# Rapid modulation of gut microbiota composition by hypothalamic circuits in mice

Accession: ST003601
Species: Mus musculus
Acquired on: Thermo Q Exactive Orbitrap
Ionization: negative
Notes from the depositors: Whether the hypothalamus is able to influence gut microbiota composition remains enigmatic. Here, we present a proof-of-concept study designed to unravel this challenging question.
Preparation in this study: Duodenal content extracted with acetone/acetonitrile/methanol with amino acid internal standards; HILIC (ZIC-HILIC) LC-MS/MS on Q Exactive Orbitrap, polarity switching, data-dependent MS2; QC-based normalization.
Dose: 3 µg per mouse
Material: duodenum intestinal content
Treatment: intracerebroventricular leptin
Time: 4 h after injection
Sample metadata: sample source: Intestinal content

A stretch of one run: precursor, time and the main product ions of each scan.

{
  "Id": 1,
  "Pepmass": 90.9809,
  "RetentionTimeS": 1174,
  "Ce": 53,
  "ms2": [[59.135, 954], [68.635, 962], [80.875, 999]]
}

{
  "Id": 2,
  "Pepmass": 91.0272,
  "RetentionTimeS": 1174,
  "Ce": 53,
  "ms2": [[53.624, 999], [54.571, 825], [65.876, 837], [72.607, 962], [85.773, 947], [86.441, 954]]
}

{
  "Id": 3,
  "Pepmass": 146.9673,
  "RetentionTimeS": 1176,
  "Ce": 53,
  "ms2": [[61.988, 999]]
}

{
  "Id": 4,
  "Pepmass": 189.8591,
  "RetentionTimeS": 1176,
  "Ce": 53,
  "ms2": [[61.988, 999], [63.992, 16], [88.064, 13], [89.068, 15], [143.867, 574], [161.877, 450], [189.859, 55]]
}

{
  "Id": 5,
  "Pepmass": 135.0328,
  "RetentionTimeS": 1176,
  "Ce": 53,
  "ms2": [[65.015, 464], [66.010, 163], [89.025, 241], [91.990, 55], [92.026, 999], [135.033, 466]]
}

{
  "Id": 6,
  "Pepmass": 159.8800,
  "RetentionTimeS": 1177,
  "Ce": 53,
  "ms2": [[61.988, 999], [67.001, 168], [126.017, 190], [141.870, 899], [159.880, 939]]
}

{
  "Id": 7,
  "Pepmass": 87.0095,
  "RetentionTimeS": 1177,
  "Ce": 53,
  "ms2": [[55.104, 787], [57.101, 816], [57.506, 824], [65.519, 795], [77.823, 853], [81.783, 930], [84.828, 999]]
}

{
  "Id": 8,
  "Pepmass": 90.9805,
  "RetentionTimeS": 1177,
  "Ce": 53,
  "ms2": [[78.949, 999]]
}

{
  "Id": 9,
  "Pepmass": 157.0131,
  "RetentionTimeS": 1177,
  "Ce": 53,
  "ms2": [[63.988, 373], [64.898, 364], [79.074, 437], [89.025, 999]]
}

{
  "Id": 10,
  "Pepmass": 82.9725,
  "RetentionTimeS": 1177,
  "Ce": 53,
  "ms2": [[50.965, 983], [53.119, 999], [55.075, 972], [59.483, 907]]
}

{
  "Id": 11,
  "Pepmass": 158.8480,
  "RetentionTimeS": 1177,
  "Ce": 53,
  "ms2": [[57.962, 609], [91.990, 760], [105.007, 977], [158.848, 999]]
}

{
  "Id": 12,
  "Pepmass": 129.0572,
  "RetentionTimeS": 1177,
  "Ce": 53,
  "ms2": [[51.375, 182], [55.138, 185], [63.007, 230], [81.157, 223], [84.944, 999]]
}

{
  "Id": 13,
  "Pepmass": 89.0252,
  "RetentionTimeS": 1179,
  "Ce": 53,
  "ms2": [[56.161, 20], [56.915, 16], [71.014, 32], [89.025, 999]]
}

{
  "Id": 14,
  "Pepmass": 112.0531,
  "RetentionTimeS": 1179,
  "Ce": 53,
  "ms2": [[50.647, 43], [51.880, 39], [57.624, 46], [59.227, 41], [63.300, 46], [66.574, 41], [67.453, 43], [91.990, 79], [108.747, 47], [112.053, 999]]
}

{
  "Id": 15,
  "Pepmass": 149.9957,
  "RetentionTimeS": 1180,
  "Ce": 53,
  "ms2": [[65.679, 907], [107.065, 999]]
}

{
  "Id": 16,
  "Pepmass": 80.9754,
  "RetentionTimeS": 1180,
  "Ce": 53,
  "ms2": [[51.195, 848], [54.767, 810], [56.117, 817], [60.083, 930], [68.305, 972], [76.930, 999], [76.976, 998]]
}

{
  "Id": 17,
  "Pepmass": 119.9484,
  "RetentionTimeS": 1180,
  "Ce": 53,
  "ms2": [[50.146, 57], [50.787, 44], [55.028, 47], [61.988, 999], [69.249, 59], [73.185, 49], [73.757, 50], [78.693, 57], [83.764, 61], [99.922, 68]]
}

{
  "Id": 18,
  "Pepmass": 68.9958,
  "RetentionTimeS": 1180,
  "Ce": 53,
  "ms2": [[55.523, 999]]
}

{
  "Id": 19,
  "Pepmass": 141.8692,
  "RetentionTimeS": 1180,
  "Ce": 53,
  "ms2": [[65.052, 652], [71.048, 593], [91.993, 999], [120.612, 588]]
}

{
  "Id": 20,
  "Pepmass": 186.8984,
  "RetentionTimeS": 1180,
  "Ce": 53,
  "ms2": [[56.891, 94], [61.988, 999], [91.993, 156], [122.896, 474], [167.911, 118], [180.937, 104]]
}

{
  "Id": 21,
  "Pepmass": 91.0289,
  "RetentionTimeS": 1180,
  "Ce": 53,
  "ms2": [[50.204, 747], [51.579, 947], [54.356, 999], [56.433, 922]]
}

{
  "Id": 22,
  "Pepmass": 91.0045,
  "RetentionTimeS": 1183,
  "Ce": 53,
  "ms2": [[54.273, 793], [74.803, 789], [87.674, 905], [89.191, 999]]
}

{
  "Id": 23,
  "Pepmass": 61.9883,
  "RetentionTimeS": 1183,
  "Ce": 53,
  "ms2": [[61.988, 999]]
}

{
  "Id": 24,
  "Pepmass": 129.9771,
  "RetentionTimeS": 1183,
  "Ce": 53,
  "ms2": [[53.886, 28], [54.194, 30], [58.718, 27], [60.638, 28], [61.988, 999], [63.537, 33], [71.511, 30], [93.782, 34], [96.169, 37], [102.798, 32]]
}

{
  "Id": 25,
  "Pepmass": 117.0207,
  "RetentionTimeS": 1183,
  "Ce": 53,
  "ms2": [[57.016, 125], [73.030, 999], [99.927, 220], [117.021, 290]]
}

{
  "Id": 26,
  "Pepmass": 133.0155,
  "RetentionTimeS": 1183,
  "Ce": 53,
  "ms2": [[68.996, 999], [71.014, 472], [76.896, 269], [91.991, 343], [112.989, 259], [115.005, 380], [115.038, 287]]
}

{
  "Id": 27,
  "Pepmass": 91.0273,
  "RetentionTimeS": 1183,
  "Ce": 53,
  "ms2": [[53.260, 797], [53.667, 803], [53.870, 832], [59.586, 999], [67.947, 981], [70.941, 983], [71.533, 879], [73.579, 885]]
}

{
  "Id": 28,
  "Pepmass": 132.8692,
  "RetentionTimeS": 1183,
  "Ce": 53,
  "ms2": [[68.996, 475], [71.014, 228], [91.991, 192], [112.022, 166], [115.005, 415], [131.146, 174], [132.869, 999]]
}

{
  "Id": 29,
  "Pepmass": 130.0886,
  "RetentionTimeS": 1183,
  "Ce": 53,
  "ms2": [[61.988, 999], [82.068, 29], [88.041, 53], [89.938, 27], [91.990, 44]]
}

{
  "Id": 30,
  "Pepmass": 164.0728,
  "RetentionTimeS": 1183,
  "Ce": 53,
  "ms2": [[73.474, 810], [82.041, 983], [84.079, 906], [96.687, 775], [103.694, 906], [133.635, 945], [135.282, 999]]
}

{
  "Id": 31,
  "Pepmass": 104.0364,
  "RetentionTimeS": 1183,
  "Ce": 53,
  "ms2": [[51.055, 470], [74.025, 999], [80.273, 534], [83.127, 593], [91.991, 931]]
}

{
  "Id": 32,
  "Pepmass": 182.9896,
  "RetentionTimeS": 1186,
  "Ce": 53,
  "ms2": [[68.996, 999], [112.987, 235]]
}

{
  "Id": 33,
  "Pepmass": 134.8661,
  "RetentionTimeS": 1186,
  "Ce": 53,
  "ms2": [[53.953, 85], [65.015, 426], [66.010, 126], [89.025, 192], [91.992, 110], [92.026, 999], [134.867, 532]]
}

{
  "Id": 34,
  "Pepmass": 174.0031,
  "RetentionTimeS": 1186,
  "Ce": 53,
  "ms2": [[50.400, 87], [61.988, 999], [67.235, 99], [88.996, 96], [91.993, 130], [100.373, 103], [130.684, 116], [171.753, 112]]
}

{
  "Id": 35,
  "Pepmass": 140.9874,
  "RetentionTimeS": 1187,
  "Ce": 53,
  "ms2": [[91.989, 683], [91.994, 999]]
}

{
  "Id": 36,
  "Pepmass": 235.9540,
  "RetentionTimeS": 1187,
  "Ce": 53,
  "ms2": [[53.981, 102], [61.988, 999], [76.919, 109], [85.914, 119], [91.990, 120], [97.133, 109]]
}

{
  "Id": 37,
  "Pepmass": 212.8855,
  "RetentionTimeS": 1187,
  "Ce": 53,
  "ms2": [[61.988, 654], [62.088, 207], [91.993, 474], [120.900, 999], [131.967, 267]]
}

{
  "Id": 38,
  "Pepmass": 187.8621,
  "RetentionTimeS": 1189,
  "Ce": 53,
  "ms2": [[61.988, 999], [91.991, 25], [141.870, 686], [159.880, 454], [180.970, 13], [187.862, 88]]
}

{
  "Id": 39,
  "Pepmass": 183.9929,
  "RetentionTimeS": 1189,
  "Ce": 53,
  "ms2": [[57.976, 124], [68.996, 999], [69.999, 459], [91.993, 140], [112.987, 122], [113.990, 296]]
}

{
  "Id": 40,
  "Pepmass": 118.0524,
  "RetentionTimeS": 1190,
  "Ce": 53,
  "ms2": [[72.009, 597], [74.025, 999], [76.882, 363], [111.952, 349]]
}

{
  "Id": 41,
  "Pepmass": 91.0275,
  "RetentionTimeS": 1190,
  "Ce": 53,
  "ms2": [[53.972, 786], [55.344, 905], [59.837, 925], [66.984, 924], [80.871, 877], [88.227, 999]]
}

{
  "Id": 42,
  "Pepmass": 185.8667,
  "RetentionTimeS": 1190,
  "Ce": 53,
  "ms2": [[53.028, 133], [57.976, 228], [61.988, 999], [94.866, 173], [139.874, 560], [157.885, 235]]
}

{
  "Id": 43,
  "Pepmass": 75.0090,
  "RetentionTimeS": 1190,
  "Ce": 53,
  "ms2": [[51.446, 96], [61.678, 110], [67.157, 116], [67.160, 106], [75.009, 999]]
}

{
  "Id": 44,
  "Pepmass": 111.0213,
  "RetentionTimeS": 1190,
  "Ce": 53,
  "ms2": [[54.216, 401], [56.781, 539], [79.771, 497], [95.686, 571], [111.021, 999]]
}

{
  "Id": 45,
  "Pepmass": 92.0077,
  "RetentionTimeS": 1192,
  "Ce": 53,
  "ms2": [[71.630, 868], [79.067, 856], [81.960, 768], [84.219, 999]]
}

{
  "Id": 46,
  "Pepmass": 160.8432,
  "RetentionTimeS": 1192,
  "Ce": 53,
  "ms2": [[50.715, 27], [50.984, 33], [60.774, 35], [62.822, 34], [68.396, 40], [91.992, 91], [110.450, 42], [160.843, 999]]
}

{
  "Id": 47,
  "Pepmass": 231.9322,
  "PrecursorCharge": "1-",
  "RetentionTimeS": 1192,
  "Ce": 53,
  "ms2": [[61.988, 999], [86.095, 200], [99.927, 334], [101.921, 173], [215.863, 209]]
}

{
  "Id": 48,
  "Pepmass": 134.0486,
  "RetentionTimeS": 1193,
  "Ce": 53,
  "ms2": [[58.058, 167], [77.522, 159], [82.280, 216], [107.038, 193], [114.543, 171], [127.724, 186], [134.048, 999]]
}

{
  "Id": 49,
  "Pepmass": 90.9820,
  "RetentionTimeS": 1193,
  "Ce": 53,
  "ms2": [[52.893, 999], [57.032, 865], [57.038, 779], [62.094, 902], [67.066, 962], [71.889, 823], [79.932, 842], [80.992, 979], [82.949, 802], [84.096, 826]]
}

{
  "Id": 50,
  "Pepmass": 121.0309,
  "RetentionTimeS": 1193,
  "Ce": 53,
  "ms2": [[53.844, 263], [65.451, 274], [66.709, 289], [67.718, 238], [75.968, 272], [107.575, 267], [121.031, 999]]
}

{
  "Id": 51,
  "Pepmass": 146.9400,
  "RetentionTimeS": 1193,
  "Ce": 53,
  "ms2": [[61.988, 999]]
}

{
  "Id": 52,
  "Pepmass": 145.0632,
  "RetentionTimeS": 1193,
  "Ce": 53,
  "ms2": [[50.890, 679], [60.420, 654], [91.990, 999], [131.752, 905]]
}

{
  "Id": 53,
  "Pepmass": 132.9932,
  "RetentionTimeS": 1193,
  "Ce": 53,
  "ms2": [[52.945, 226], [68.996, 999], [71.014, 346], [92.900, 216], [115.005, 583]]
}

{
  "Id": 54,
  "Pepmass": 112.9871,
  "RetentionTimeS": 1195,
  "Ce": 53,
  "ms2": [[50.355, 12], [52.256, 14], [65.418, 14], [68.996, 999], [87.118, 18], [112.987, 31]]
}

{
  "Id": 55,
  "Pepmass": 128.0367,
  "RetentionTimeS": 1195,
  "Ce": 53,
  "ms2": [[61.607, 41], [65.246, 41], [72.578, 43], [128.037, 999]]
}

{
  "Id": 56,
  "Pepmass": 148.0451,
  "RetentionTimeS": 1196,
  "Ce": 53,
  "ms2": [[60.082, 657], [61.988, 999], [91.993, 879], [99.136, 592]]
}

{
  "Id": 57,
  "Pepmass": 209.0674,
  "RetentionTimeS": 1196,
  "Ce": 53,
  "ms2": [[61.988, 999], [79.885, 496], [89.066, 462], [97.933, 470], [106.021, 503], [129.000, 526], [159.116, 647]]
}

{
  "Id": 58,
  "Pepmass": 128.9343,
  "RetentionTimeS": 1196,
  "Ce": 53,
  "ms2": [[50.177, 147], [50.655, 155], [56.980, 143], [75.572, 160], [84.944, 999], [100.853, 181], [113.753, 189]]
}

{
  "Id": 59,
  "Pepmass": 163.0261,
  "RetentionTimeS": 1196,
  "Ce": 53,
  "ms2": [[61.988, 999], [82.056, 283], [151.809, 296]]
}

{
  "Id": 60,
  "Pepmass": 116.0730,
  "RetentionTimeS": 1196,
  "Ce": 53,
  "ms2": [[77.634, 992], [94.994, 964], [110.740, 999]]
}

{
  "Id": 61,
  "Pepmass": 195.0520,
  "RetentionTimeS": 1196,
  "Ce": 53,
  "ms2": [[50.927, 456], [51.926, 450], [91.992, 999], [115.897, 592]]
}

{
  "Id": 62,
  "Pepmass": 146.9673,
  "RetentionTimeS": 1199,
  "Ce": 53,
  "ms2": [[61.988, 999]]
}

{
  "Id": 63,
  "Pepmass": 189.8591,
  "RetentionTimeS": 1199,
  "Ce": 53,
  "ms2": [[61.988, 999], [77.046, 15], [94.072, 14], [119.015, 15], [143.867, 636], [161.877, 413], [189.859, 70]]
}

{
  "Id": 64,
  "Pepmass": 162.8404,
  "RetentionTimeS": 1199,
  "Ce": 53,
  "ms2": [[61.988, 153], [73.984, 40], [126.946, 55], [137.042, 43], [162.840, 999]]
}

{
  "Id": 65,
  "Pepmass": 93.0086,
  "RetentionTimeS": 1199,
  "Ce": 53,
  "ms2": [[57.244, 855], [64.187, 853], [76.820, 926], [80.683, 999]]
}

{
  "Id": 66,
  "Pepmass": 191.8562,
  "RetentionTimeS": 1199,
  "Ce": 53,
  "ms2": [[61.988, 999], [80.049, 69], [94.999, 65], [145.863, 523], [163.874, 315]]
}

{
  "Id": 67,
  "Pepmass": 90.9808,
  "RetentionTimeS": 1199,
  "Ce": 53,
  "ms2": [[56.428, 999], [64.015, 873], [71.674, 946], [77.702, 969]]
}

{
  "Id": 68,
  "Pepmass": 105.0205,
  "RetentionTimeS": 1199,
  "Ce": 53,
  "ms2": [[59.014, 999], [61.970, 92], [64.534, 103], [69.105, 94], [70.005, 96], [83.488, 95]]
}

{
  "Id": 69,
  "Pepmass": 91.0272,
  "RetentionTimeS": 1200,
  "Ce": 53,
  "ms2": [[55.239, 895], [72.994, 999], [74.021, 921], [81.336, 935], [89.439, 993]]
}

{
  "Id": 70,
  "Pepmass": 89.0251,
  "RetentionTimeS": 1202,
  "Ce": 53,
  "ms2": [[51.590, 19], [71.014, 24], [76.372, 24], [89.025, 999]]
}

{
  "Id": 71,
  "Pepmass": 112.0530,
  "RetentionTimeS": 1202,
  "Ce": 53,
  "ms2": [[57.066, 42], [58.929, 36], [96.904, 51], [112.053, 999]]
}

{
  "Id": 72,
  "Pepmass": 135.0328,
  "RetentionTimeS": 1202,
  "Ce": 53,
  "ms2": [[65.015, 377], [66.010, 124], [89.025, 301], [91.990, 87], [92.026, 999], [135.033, 585]]
}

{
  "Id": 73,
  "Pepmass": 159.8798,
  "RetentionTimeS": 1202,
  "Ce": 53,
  "ms2": [[50.929, 112], [61.988, 999], [91.991, 244], [98.964, 139], [141.870, 570], [159.880, 405]]
}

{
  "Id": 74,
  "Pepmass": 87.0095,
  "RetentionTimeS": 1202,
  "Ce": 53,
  "ms2": [[52.189, 999], [56.275, 911], [72.697, 936]]
}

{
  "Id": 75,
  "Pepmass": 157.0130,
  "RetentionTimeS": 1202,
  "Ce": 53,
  "ms2": [[50.006, 267], [59.082, 352], [89.025, 999], [91.048, 350]]
}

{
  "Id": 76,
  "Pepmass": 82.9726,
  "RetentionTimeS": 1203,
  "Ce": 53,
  "ms2": [[59.229, 999], [72.781, 964]]
}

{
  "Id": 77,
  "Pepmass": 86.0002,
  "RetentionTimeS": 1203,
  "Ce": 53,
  "ms2": [[54.887, 405], [60.129, 469], [70.452, 454], [75.722, 541], [81.081, 474], [86.000, 999]]
}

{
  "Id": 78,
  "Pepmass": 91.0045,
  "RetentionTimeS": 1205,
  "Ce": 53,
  "ms2": [[82.460, 999]]
}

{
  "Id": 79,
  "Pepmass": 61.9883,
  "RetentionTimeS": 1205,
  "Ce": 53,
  "ms2": [[61.988, 999]]
}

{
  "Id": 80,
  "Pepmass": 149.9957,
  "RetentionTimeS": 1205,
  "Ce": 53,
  "ms2": [[51.853, 780], [77.405, 799], [82.401, 880], [138.705, 999]]
}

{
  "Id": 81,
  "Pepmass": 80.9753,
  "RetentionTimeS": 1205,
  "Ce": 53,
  "ms2": [[69.832, 859], [71.723, 792], [73.347, 999]]
}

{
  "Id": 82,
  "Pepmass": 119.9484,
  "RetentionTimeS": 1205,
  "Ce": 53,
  "ms2": [[61.988, 999], [62.108, 55], [86.681, 53], [88.261, 60], [101.913, 59]]
}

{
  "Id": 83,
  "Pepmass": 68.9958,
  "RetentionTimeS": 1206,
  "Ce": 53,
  "ms2": [[53.949, 858], [65.292, 999], [65.802, 973]]
}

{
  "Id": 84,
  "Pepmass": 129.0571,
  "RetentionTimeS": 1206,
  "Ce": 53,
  "ms2": [[84.939, 236], [84.944, 999], [91.991, 518], [94.951, 263]]
}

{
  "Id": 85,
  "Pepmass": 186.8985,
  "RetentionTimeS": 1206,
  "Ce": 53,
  "ms2": [[50.030, 121], [54.990, 113], [61.988, 999], [91.993, 153], [105.987, 145], [122.896, 483], [164.817, 122]]
}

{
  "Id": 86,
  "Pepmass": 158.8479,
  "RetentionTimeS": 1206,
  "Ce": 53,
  "ms2": [[72.960, 576], [91.989, 856], [110.943, 689], [158.849, 999]]
}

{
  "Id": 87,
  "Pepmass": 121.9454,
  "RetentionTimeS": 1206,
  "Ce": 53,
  "ms2": [[61.988, 999], [63.987, 184], [65.099, 189], [91.992, 192], [94.031, 327]]
}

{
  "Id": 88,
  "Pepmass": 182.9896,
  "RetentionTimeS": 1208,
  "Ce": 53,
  "ms2": [[68.996, 999], [112.987, 232]]
}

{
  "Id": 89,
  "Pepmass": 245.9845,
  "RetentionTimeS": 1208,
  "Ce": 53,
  "ms2": [[61.988, 999], [63.331, 23], [63.667, 24], [75.226, 27], [79.409, 29], [83.875, 35], [97.535, 26], [167.588, 32], [198.818, 33], [218.714, 31]]
}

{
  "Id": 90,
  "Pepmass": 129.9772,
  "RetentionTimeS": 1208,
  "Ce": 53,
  "ms2": [[50.043, 26], [50.909, 25], [61.988, 999], [88.041, 55], [90.986, 33]]
}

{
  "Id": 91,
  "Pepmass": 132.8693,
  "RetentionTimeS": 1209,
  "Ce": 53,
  "ms2": [[53.819, 140], [55.846, 134], [57.567, 151], [57.735, 151], [68.996, 700], [70.307, 158], [71.014, 165], [86.700, 186], [130.431, 177], [132.869, 999]]
}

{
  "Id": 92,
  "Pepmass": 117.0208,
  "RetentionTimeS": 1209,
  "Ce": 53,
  "ms2": [[65.069, 143], [69.607, 157], [73.030, 999], [82.260, 140], [86.695, 165], [91.811, 146], [97.710, 132], [99.731, 141], [111.425, 146], [117.021, 218]]
}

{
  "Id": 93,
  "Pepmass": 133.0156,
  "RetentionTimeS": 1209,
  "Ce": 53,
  "ms2": [[68.996, 999], [91.992, 369], [115.005, 220]]
}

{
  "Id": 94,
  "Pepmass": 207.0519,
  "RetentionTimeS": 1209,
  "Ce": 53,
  "ms2": [[61.988, 999], [157.207, 812], [176.073, 943], [200.052, 798]]
}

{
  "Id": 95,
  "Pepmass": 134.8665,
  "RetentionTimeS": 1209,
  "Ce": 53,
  "ms2": [[53.925, 66], [65.015, 490], [66.010, 173], [89.025, 209], [91.989, 83], [92.026, 999], [134.867, 445]]
}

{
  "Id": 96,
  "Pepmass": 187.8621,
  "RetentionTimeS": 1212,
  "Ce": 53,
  "ms2": [[61.988, 999], [91.992, 12], [141.870, 653], [159.880, 435], [187.863, 67]]
}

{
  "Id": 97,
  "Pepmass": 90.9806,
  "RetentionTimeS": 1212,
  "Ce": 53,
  "ms2": [[55.948, 908], [56.639, 698], [71.165, 810], [71.169, 999], [77.306, 868]]
}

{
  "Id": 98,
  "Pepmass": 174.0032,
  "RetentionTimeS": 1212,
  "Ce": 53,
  "ms2": [[61.988, 999], [83.575, 80], [170.359, 92]]
}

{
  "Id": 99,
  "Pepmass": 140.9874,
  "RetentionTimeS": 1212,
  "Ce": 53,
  "ms2": [[52.451, 750], [55.838, 761], [58.798, 740], [59.659, 775], [62.423, 886], [74.730, 971], [80.111, 872], [86.700, 999], [91.118, 978], [112.627, 967]]
}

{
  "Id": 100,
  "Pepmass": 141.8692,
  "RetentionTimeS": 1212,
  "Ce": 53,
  "ms2": [[67.055, 441], [68.758, 420], [71.552, 452], [73.269, 416], [81.445, 395], [87.783, 445], [91.992, 999], [97.773, 472], [118.213, 499], [129.491, 448]]
}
